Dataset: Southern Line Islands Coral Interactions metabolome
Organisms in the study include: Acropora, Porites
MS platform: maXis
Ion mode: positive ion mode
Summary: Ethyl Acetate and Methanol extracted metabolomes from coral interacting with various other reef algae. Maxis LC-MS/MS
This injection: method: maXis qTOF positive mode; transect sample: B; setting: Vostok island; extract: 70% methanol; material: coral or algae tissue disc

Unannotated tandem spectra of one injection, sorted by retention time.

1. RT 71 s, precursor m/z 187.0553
117.0208,100
157.0405,76
121.0009,69
132.9938,62
152.9919,60
119.0166,52
129.0071,51
115.0034,50
124.0059,50
131.0157,49
155.1240,47
116.9780,46
98.9998,39
122.9994,36
127.0163,27
155.8041,21
146.0051,12

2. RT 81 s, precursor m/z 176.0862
157.0255,100
158.0232,65
139.0073,54
117.0238,42
140.0024,42
107.0062,39
122.9982,35
107.0391,33
96.9822,32
96.9548,31
159.0259,30
174.1808,29
103.9846,28
105.1121,27
160.0237,26
141.0264,24
116.1053,24
125.0521,24
88.9879,22
106.9815,21
136.9900,21
128.1562,20
133.1546,20
124.1212,18
135.9784,15
141.0051,15
159.0005,12
122.1246,7

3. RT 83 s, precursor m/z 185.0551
121.0012,100
100.9703,93
131.0060,65
120.0002,59
98.9781,58
131.0795,51
134.0357,51
157.0304,51
105.0013,49
115.0119,48
101.9929,47
117.0169,47
119.0157,47
127.0454,47
139.0167,47
183.0592,47
104.9734,41
129.0093,41
128.0278,40
155.0472,35
102.1316,31
114.0108,31
124.0147,27
177.0490,27
159.0281,26
127.0140,21
133.0007,20
151.0849,18

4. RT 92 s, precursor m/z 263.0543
235.0454,100
217.0300,77
191.0323,44
201.0336,44
164.9857,43
162.1458,36
194.0400,36
240.0313,36
197.0153,35
185.1198,34
210.9258,31
199.0140,31
255.9974,31
134.9949,30
183.1615,28
237.0493,28
245.0282,28
201.0675,26
229.0067,26
201.0026,25
179.0019,23
236.9697,22
172.9423,21
216.1848,11
126.0937,5
131.8897,5

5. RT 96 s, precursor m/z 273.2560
144.1390,100
103.0954,41
227.0170,40
115.0973,39
132.1390,37
123.1253,35
175.0216,34
170.0904,33
239.9758,33
185.9739,32
215.1471,29
180.9271,29
187.0776,29
145.1382,28
153.0067,28
193.1676,28
183.0027,26
199.0040,26
211.0299,26
169.0459,15

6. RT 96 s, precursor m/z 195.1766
175.0440,100
137.0482,48
157.0213,48
116.0139,44
157.9931,41
139.0123,40
155.0485,38
169.1572,37
178.9486,35
140.0047,34
100.9923,33
127.0611,33
93.9368,31
119.0948,30
120.9856,26
123.0855,23
135.9970,22
174.7952,20
147.8654,14

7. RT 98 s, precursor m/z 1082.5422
161.1718,100
144.1376,67
840.5113,34
155.9905,24
162.1758,19
859.9304,19
279.3013,18
1010.0648,18
922.3531,18
927.9170,17
918.9106,16
384.3432,12
249.0201,3
537.6893,3
862.2375,3

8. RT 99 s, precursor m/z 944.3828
944.3745,100
278.3242,44
341.3763,39
787.1749,34
833.1807,34
545.3087,33
760.1469,30
640.3632,29
690.1434,29
797.9001,28
872.2142,26
199.0236,25
634.0724,12
926.4018,12
199.8698,5
700.8283,5

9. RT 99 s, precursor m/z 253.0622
235.0457,100
217.0282,89
218.0247,37
199.0081,35
232.8390,29
216.8731,27
180.9860,25
141.9901,24
158.9891,21
201.0026,21
209.0049,21
133.1523,19
183.9870,19
236.0345,17
146.9760,16
103.0954,16
168.9941,16
234.9791,14
200.0049,13
237.0402,11
235.0737,9
215.9858,5
235.0036,4

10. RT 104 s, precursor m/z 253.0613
199.0093,100
235.0455,96
253.0614,74
217.0194,57
183.9895,44
134.9973,43
180.9994,42
175.0638,39
179.0738,39
189.8758,38
124.0524,37
163.1968,36
201.0117,35
218.0235,33
141.0760,32
142.0067,32
165.8623,28
133.0857,25
167.9787,25
163.0011,24
220.2424,9

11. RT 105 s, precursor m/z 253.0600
199.0110,100
235.0458,69
217.0260,54
206.1429,45
185.9956,44
119.0102,40
219.0139,36
134.9915,35
237.0385,34
201.0119,33
141.0524,31
158.9729,31
160.9693,30
191.2084,30
135.1673,28
214.0237,27
236.0391,27
169.0433,25
178.9992,24
182.0534,23
198.9226,23
182.9757,20
194.9866,18
200.1654,11
239.0302,7

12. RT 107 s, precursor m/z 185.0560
117.0187,100
107.0091,53
101.0003,49
134.0311,44
97.9967,43
103.0955,43
79.8951,41
139.0141,40
99.0017,39
157.0488,39
120.9856,35
143.0380,35
147.0316,34
149.0149,31
175.0401,30
121.9992,29
135.0470,28
128.9913,27
119.0145,26
141.0122,25
105.9771,24
169.0485,24
185.0521,24
99.9986,17

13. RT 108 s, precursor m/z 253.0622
199.0049,100
217.0296,74
202.9914,48
215.0070,39
119.1296,39
107.0742,38
117.1199,38
212.1272,38
240.2319,34
157.1037,32
236.0374,32
218.2060,32
140.1155,31
139.0173,30
147.1740,30
165.9725,30
179.9833,30
191.0653,30
235.0485,30
144.0229,29
142.1348,28
183.9868,28
223.0101,27
130.9405,25
137.0273,21
158.9880,21
159.1537,20
205.1695,12

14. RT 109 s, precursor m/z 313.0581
220.9638,100
277.0240,53
145.8417,49
197.0768,49
206.9840,49
239.9697,48
251.0281,48
256.9920,44
165.1299,43
295.3191,42
268.0274,36
146.1303,32
177.0684,32
258.9966,31
296.0276,22
279.0419,20
297.0250,20
264.1935,18
199.0068,12

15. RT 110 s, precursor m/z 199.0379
157.0237,100
139.0081,74
123.0001,50
107.0321,47
140.0050,46
141.0028,45
164.0370,39
175.0399,32
155.0522,27
121.0009,26
177.0564,26
116.9756,25
146.0533,25
159.0356,24
158.0253,23
168.0295,22
117.0273,21
141.1564,21
121.9882,20
141.0181,20
141.1139,19
108.0051,18
167.0796,18
171.0263,18
134.9961,17
151.0140,16
148.1754,15
92.1092,12

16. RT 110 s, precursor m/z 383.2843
225.1166,100
223.1189,83
243.1065,25
271.2403,24
61.9403,23
221.1061,23
339.0266,23
370.0481,23
311.0352,22
144.1376,22
226.1182,22
241.1397,20
130.1150,20
239.1148,20
295.3157,20
249.2054,19
293.9900,19
363.3777,19
210.9721,17
247.1578,17
257.1612,17
335.3643,16
333.3842,16
337.3940,13
221.2242,10
343.3873,9

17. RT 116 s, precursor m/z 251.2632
217.0220,100
199.0022,82
236.0519,61
236.9605,53
187.0014,52
177.0393,51
218.0134,47
141.0406,44
231.0172,44
213.0065,42
111.0862,40
205.9857,40
192.0957,39
141.0051,38
235.0404,38
200.0105,36
142.8334,35
233.1794,34
135.1372,33
205.0241,33
137.0296,28
188.0071,28
57.9949,25
237.1750,12
192.0212,10

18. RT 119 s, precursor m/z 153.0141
116.9785,100
108.0196,49
105.1101,34
135.0794,34
134.9946,32
110.0481,30

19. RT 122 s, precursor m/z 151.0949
116.9768,100
134.9938,54
117.1005,43
90.9875,39
132.1665,5

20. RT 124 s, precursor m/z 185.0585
117.0175,100
116.0153,84
125.0244,78
100.9963,65
147.0340,53
107.0042,49
133.0306,39
103.0066,34
134.0358,34
101.9889,33
104.9734,33
99.0038,30
116.9842,30
117.0014,30
133.0053,29
127.0210,28
129.0116,27
159.0231,27
175.0533,27
134.9938,24
141.0122,24
114.9991,23
157.0389,23
123.0171,21
139.0173,16
119.0102,13

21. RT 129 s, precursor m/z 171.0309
134.9961,100
116.9773,77
153.0142,36
118.9624,29
126.8504,20
97.9963,17

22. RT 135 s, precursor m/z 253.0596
199.0102,100
235.0450,86
236.0422,47
217.0283,47
148.0470,33
48.9900,33
196.1697,26
120.0657,26
108.0341,25
119.1296,25
200.0109,25
141.0524,25
149.9694,22
235.1623,21
218.0296,20
237.0463,20
134.9961,19
183.9868,17
201.0111,17
152.0701,16
158.0132,15
133.1523,14
233.0639,12
219.0212,10
235.7793,9

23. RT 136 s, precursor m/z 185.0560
98.9999,100
125.0232,94
119.0112,58
164.0268,56
155.1439,52
107.9865,50
121.0011,46
104.9999,42
134.0316,41
139.0079,41
116.0144,40
116.9989,39
159.0305,39
175.0518,37
132.9985,36
157.0414,36
100.9963,35
117.0187,35
120.9769,33
69.9907,32
164.9765,32
129.0162,31
118.0199,30
116.9768,28
115.0034,26
98.0101,25
128.9913,24
132.0041,24

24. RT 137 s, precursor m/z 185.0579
116.0106,100
134.0318,100
107.0053,98
125.0247,76
127.0171,75
131.0043,69
143.0419,56
120.9979,55
115.0021,54
118.0264,47
127.9940,43
140.0448,43
88.9879,40
97.9932,40
101.0001,39
101.9976,38
104.9918,38
100.9703,37
98.9956,36
137.0288,36
116.9799,35
116.9993,35
183.0539,34
128.0278,33
146.0605,33
138.0942,33
115.0184,32
106.9897,31

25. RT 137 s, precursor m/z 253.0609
217.0296,100
235.0399,89
199.0121,51
202.0029,36
147.0171,33
181.9917,33
175.0507,32
151.1657,31
223.0755,31
116.0024,30
157.0289,30
135.0516,29
156.0378,28
199.9965,28
135.9971,28
187.0994,28
180.1248,27
183.9760,26
153.0166,25
164.9842,24
133.9413,22
237.0324,22
218.0267,22
150.9676,20
194.9922,20
225.0061,19
235.9505,16
195.9802,10

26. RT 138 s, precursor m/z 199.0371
157.0230,100
139.0086,79
134.9935,56
175.0438,52
109.1063,39
195.0729,35
121.0011,32
170.1528,32
117.0208,32
159.0382,31
101.9909,28
141.0096,28
160.0514,28
126.0871,25
149.0320,23
149.8763,16

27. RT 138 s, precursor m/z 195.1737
134.9961,100
139.0056,80
175.0444,76
121.0010,74
158.0608,51
111.0758,41
176.0343,38
116.9778,32
157.0216,32
113.0353,29
141.0383,26
185.1767,24
182.1636,14

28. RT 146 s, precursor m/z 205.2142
107.0048,100
107.0289,58
155.0448,50
98.9801,46
151.0043,44
122.9950,43
149.0028,40
165.0379,40
104.9979,38
123.0193,37
145.1382,37
176.0555,37
177.0526,37
194.9839,37
129.0727,34
120.9988,32
187.1947,31
127.0118,30
111.0485,20
147.0171,20
94.9582,7

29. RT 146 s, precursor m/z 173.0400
139.0056,100
157.0240,78
107.0062,34
139.0265,33
121.0042,31
102.9924,28
114.1405,27
96.9803,25
134.9938,24
136.9944,21
119.0167,20
128.1585,20
116.9735,18
140.0095,16

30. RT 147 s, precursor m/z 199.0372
139.0068,100
157.0247,68
175.0402,52
127.0074,38
151.0214,36
70.9348,34
158.0308,34
140.0095,33
121.9971,32
110.0523,28
123.0005,28
141.0225,28
180.0501,28
107.0371,27
142.0329,27
120.9988,26
116.9780,25
176.0423,19
183.0485,18
134.9938,17
140.0307,9
177.0605,8
131.1661,3

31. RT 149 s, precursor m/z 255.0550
235.0444,100
217.0292,82
200.0067,47
166.2060,36
219.0238,31
239.0487,30
167.0179,30
237.1659,29
165.9700,28
178.9753,27
199.0109,27
124.9631,25
171.0211,25
201.0016,25
236.0545,24
143.0500,23
183.9842,23
237.0402,23
176.9652,22
253.0564,22
104.9959,21
157.0339,21
184.0544,21
255.0589,19
168.9916,17
190.0240,14
180.8469,11
180.0554,9

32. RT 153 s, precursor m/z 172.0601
116.9760,100
157.0273,80
132.9595,30
128.1562,27
117.1156,24
134.9927,24
136.9924,24
120.9968,23
146.1279,21
113.1284,14
139.0050,9
69.0746,3

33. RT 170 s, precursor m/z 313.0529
277.0199,100
259.0008,71
215.1676,59
209.0050,51
135.1072,49
109.1450,48
261.9945,45
209.1316,42
275.0333,42
231.9804,39
278.0421,39
174.9664,36
251.0061,35
279.0153,35
238.9908,32
261.2440,32
258.2094,28
296.0825,28
235.9964,25
295.0388,25
283.1401,10
159.8425,7

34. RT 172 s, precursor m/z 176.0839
157.0256,100
139.0100,64
117.0273,62
141.0108,55
160.9442,46
123.0004,45
123.9993,44
116.0132,43
87.9675,42
104.0090,39
107.0341,37
111.0506,36
121.0015,36
159.0354,36
94.9395,34
136.9784,32
174.2248,32
125.0366,30
127.9828,30
108.8965,29
134.9915,29
158.1809,28
169.0330,28
125.1301,26
117.0790,16
158.2060,9
159.9558,8

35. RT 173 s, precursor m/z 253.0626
235.0442,100
217.0266,37
199.0056,33
113.1369,27
168.9942,24
241.0162,23
123.1253,22
135.0031,21
213.1723,21
186.0011,21
203.9739,21
140.9698,18
188.0755,17
165.9624,17
81.0917,17
158.9931,16
237.0480,16
201.0096,15
191.0131,14
194.9895,14
210.0076,14
215.7608,12
165.0303,12
184.0598,12
218.0385,11
231.2292,10
180.9888,5
199.8586,5

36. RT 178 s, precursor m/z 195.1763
139.0079,100
157.0244,78
175.0417,61
153.0709,53
116.9800,33
173.0654,33
177.0447,32
109.1251,30
164.0294,30
121.0010,28
134.9939,28
153.0117,28
60.0038,5

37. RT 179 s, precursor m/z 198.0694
157.0256,100
117.0230,87
139.0072,81
155.0508,46
120.9984,40
176.0450,39
147.0365,36
175.0442,34
165.1300,32
177.0420,30
107.0330,28
159.0358,27
141.0099,26
96.9784,24
140.0086,24
158.0283,23
122.9974,20
137.0274,13
88.0871,10
160.9770,5

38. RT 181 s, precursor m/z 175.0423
139.0069,100
175.0435,95
116.0153,58
157.0237,52
159.0341,41
103.0975,33
155.0201,33
151.0188,32
120.9896,31
171.0290,29
140.0072,28
117.0187,28
141.0042,27
135.0216,25
92.9613,25
94.9349,25
120.9983,25
158.0258,24
167.0231,24
153.9957,23
169.0279,23
134.9953,21
88.8997,20
153.0118,20
131.1115,17
155.1936,16
155.1738,12
159.0132,10

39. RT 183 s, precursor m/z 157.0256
143.0381,100
116.9822,61
117.0123,61
153.0199,53
98.9920,48
125.0220,47
130.0016,34
135.0147,32
107.1010,15

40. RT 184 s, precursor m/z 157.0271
134.0289,100
117.0245,51
107.0060,43
136.0018,42
134.9989,39
135.0447,36
100.9963,30
107.0357,29
119.9632,29
88.9861,28
116.0145,28
121.0078,28
123.0480,25
125.0222,22
126.8952,17
127.1173,16
153.0315,8

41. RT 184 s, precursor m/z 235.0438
195.0289,100
219.0277,62
201.0253,53
107.0948,52
197.0350,52
100.1181,50
185.9767,44
182.0213,42
148.0301,41
213.1839,41
157.0390,40
188.0946,39
215.0013,39
187.0069,38
164.9868,36
198.0029,36
154.9978,35
160.9694,35
200.0388,35
235.0463,35
196.0249,33
207.0471,33
170.9925,31
200.0134,30
193.0211,29
213.0560,25
51.9465,24
217.0345,24

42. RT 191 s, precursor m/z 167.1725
125.0210,100
116.0111,57
97.9984,53
143.0381,47
103.1056,38
116.9778,38
162.0470,37
165.2094,29

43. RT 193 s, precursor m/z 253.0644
235.0456,100
199.0084,77
217.0249,57
237.0434,45
197.9861,38
236.0546,38
116.9757,35
157.0415,32
200.0052,30
175.0613,30
175.9446,28
218.0326,28
140.9674,28
215.0450,26
177.9835,25
171.0993,24
183.9842,24
187.9799,24
159.0006,22
217.0785,21
201.0056,20
236.0301,20
169.9893,17

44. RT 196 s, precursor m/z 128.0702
116.9735,100
115.2726,14
53.1528,11

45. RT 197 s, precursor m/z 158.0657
116.0165,100
134.0358,89
97.9964,75
143.0405,68
107.0363,50
125.0199,50
117.1135,43
141.0099,42
109.0024,39
107.0042,34
101.9869,32
117.0252,32
124.9364,31
120.9835,28
118.0048,26
139.0197,25
125.0566,24
100.0205,24
134.9939,24
120.0199,21
158.0658,21
125.1524,18
48.9608,9
142.1420,8

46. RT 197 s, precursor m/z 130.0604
116.9767,100
86.7026,76
91.4704,8

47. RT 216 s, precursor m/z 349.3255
349.3260,100
274.2549,21
264.9926,19
238.1019,18
332.9812,18
238.9780,17
295.0833,17
313.1594,17
223.0013,17
231.0114,16
286.0582,16
295.0423,16
290.0140,16
307.9819,15
313.3531,15
141.0360,15
331.0553,15
164.9639,14
133.0376,13
164.0703,13
312.0227,13
295.2167,12
187.1349,9
288.2372,7
263.0133,6
265.1935,2
267.9624,2

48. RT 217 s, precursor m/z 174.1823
157.0244,100
139.0055,78
134.9972,53
158.0258,37
124.1279,36
120.9704,34
125.0388,34
121.0010,30
135.9809,27
129.1180,27

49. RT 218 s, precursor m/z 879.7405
645.0769,100
635.5524,59
126.1519,48
342.3170,45
777.9045,39
716.6117,33
204.1616,32
744.6580,30
762.2288,30
726.6266,27
341.3180,26
711.1021,26
528.4022,23
642.5314,23
843.9948,21
645.7343,16
755.0577,9

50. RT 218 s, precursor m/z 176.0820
141.0137,100
157.0226,83
139.0039,70
97.9984,46
158.0183,43
124.0060,42
174.1800,42
120.9988,41
116.9778,38
134.9939,36
155.0473,35
167.0231,35
140.0025,32
110.9689,29
123.1121,13

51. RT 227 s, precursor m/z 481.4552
481.4569,100
127.1353,39
351.0876,35
351.8376,34
338.2101,28
434.3376,27
144.1234,27
159.2040,27
126.1050,24
264.2802,22
276.1635,22
289.2316,22
300.3380,22
353.7481,22
130.1401,21
397.3209,21
402.3159,21
449.1509,21
203.1277,20
249.2025,20
462.3918,20
463.0384,20
157.1712,19
245.1656,18
421.4300,18
395.3277,16
435.2466,16
264.9991,15
